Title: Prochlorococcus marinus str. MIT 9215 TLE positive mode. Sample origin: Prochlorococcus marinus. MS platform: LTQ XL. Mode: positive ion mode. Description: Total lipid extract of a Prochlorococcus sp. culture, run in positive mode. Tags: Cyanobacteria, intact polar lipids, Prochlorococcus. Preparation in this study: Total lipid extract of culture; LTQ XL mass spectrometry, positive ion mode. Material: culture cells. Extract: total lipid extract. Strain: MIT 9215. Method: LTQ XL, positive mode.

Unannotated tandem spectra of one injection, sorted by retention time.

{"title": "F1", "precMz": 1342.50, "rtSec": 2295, "peakList": [[1139.826, 0.29], [1196.363, 0.36], [1200.598, 0.26], [1208.117, 0.29], [1249.463, 0.26], [1265.629, 0.35], [1281.990, 0.28], [1293.333, 0.34], [1294.181, 0.32], [1299.057, 1.00], [1306.453, 0.76], [1312.397, 0.42], [1318.447, 0.32], [1320.551, 0.47], [1322.510, 0.35], [1323.664, 0.45], [1324.429, 0.37], [1325.045, 0.39]]}

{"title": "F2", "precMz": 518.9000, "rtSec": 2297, "peakList": [[221.113, 0.02], [281.071, 1.00], [298.792, 0.13], [341.107, 0.02], [415.025, 0.06], [503.033, 0.51]]}

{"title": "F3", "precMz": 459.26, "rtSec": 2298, "peakList": [[133.050, 0.91], [175.131, 0.08], [177.027, 1.00], [218.957, 0.04], [221.078, 0.50], [223.182, 0.05], [239.125, 0.05], [265.136, 0.45], [267.190, 0.06], [283.217, 0.16], [309.132, 0.29], [327.298, 0.15], [353.214, 0.30], [371.193, 0.69], [397.245, 0.10], [415.212, 0.75], [440.790, 0.10], [441.397, 0.14]]}

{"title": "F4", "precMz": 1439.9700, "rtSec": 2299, "peakList": [[1136.674, 0.21], [1231.191, 0.18], [1262.393, 0.48], [1338.650, 0.15], [1362.747, 0.18], [1375.917, 0.24], [1393.675, 0.16], [1399.281, 0.18], [1401.962, 0.15], [1403.644, 1.00], [1407.935, 0.15], [1409.616, 0.21], [1413.096, 0.83], [1417.715, 0.16], [1420.775, 0.20], [1421.693, 0.24], [1422.333, 0.19], [1423.613, 0.15]]}

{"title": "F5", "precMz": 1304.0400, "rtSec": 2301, "peakList": [[1117.303, 0.44], [1184.496, 0.41], [1188.875, 0.53], [1193.198, 0.41], [1219.896, 0.41], [1237.957, 0.73], [1258.106, 0.43], [1260.538, 0.60], [1264.414, 0.69], [1266.666, 0.46], [1268.009, 0.49], [1271.293, 0.60], [1272.170, 0.49], [1281.660, 0.56], [1282.531, 0.54], [1284.918, 0.53], [1285.851, 1.00], [1286.758, 0.47]]}

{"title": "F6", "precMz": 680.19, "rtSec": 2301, "peakList": [[486.667, 0.12], [542.828, 0.46], [543.777, 0.21], [544.774, 0.22], [563.062, 0.12], [567.210, 0.13], [610.904, 0.43], [611.815, 0.26], [612.702, 0.20], [622.979, 0.39], [624.216, 0.21], [632.700, 0.14], [642.965, 0.24], [644.197, 0.19], [661.398, 0.99], [662.372, 0.52], [663.358, 1.00], [664.144, 0.15]]}

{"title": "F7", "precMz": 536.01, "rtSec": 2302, "peakList": [[281.043, 0.76], [298.909, 0.07], [341.001, 0.02], [398.867, 0.03], [400.919, 0.02], [415.035, 0.02], [468.851, 0.03], [502.989, 0.46], [504.128, 0.02], [517.455, 0.03], [518.924, 1.00], [519.857, 0.03]]}

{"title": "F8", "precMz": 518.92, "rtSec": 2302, "peakList": [[221.050, 0.03], [281.053, 1.00], [298.767, 0.11], [415.105, 0.05], [502.482, 0.03], [503.092, 0.50]]}

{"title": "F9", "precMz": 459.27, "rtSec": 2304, "peakList": [[133.034, 0.83], [175.044, 0.12], [177.008, 1.00], [219.002, 0.07], [221.030, 0.48], [223.063, 0.09], [239.097, 0.07], [265.068, 0.41], [267.187, 0.05], [283.065, 0.12], [309.200, 0.32], [327.230, 0.16], [353.174, 0.22], [371.219, 0.59], [397.184, 0.05], [415.268, 0.73], [440.324, 0.07], [441.225, 0.16]]}

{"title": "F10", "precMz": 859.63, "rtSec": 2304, "peakList": [[272.108, 0.29], [273.129, 0.04], [341.319, 0.95], [342.358, 0.14], [517.378, 0.02], [538.440, 1.00], [539.432, 0.18], [683.775, 0.02], [777.576, 0.07], [778.530, 0.04], [840.279, 0.02], [841.145, 0.03], [842.052, 0.03], [842.920, 0.04]]}

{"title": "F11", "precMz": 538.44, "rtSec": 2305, "peakList": [[170.154, 0.06], [198.110, 0.19], [254.211, 0.05], [272.184, 1.00], [273.183, 0.06], [382.383, 0.37], [383.462, 0.05], [478.542, 0.06], [510.459, 0.09]]}

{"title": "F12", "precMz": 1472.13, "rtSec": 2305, "peakList": [[1152.571, 0.25], [1350.238, 0.42], [1368.923, 0.26], [1391.562, 0.25], [1393.685, 0.22], [1402.129, 0.52], [1404.715, 0.36], [1409.577, 0.48], [1418.880, 0.88], [1424.621, 0.43], [1427.118, 0.37], [1431.652, 0.75], [1439.156, 0.31], [1440.133, 0.43], [1441.191, 0.30], [1447.190, 1.00], [1449.008, 0.71], [1452.603, 0.82]]}
